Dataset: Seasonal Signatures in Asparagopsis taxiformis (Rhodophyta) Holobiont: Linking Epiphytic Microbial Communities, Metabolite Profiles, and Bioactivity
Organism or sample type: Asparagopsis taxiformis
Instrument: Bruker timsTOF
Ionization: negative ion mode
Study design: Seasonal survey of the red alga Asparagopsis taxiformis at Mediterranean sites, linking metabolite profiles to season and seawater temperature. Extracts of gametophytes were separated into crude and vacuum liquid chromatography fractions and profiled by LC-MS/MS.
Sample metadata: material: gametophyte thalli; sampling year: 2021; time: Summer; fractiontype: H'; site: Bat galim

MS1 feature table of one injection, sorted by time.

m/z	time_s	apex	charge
274.8214	53	1.6e3	-
114.0197	53	1.4e3	-
338.8937	55	1.6e3	-
148.9618	57	1.7e3	-
256.8918	72	1.6e3	-
122.0247	75	2.1e3	-
346.7383	89	1.6e3	-
298.8715	91	1.8e3	-
218.8313	93	1.5e3	-
116.9506	102	1.3e3	-
116.9509	118	1.1e3	-
156.9433	124	1.8e3	-
298.8716	138	1.5e3	-
328.8798	151	1.1e3	-
228.9321	158	1.6e3	-
256.9025	166	3.8e3	-
398.8442	167	1.1e3	-
369.8351	171	1.9e3	-
117.9287	179	1.3e3	-
206.9503	183	1.6e3	-
220.9004	183	1.5e3	-
198.9182	186	2.3e3	-
278.8848	186	1.8e3	-
158.9256	194	2.4e3	-
420.8240	198	1.3e3	-
288.8874	201	1.4e3	-
156.9432	202	1.5e3	-
346.8458	207	1.1e3	-
220.9000	208	1.5e3	-
318.8766	208	1.3e3	-
300.8671	215	1.1e3	-
288.8873	219	1.4e3	-
394.8511	221	1.9e3	-
260.8926	224	1.9e3	-
400.8677	225	1.4e3	-
328.8796	226	2.0e3	-
288.8872	228	1.9e3	-
358.7384	232	2.6e3	-
346.8467	233	1.4e3	-
360.7365	234	2.6e3	-
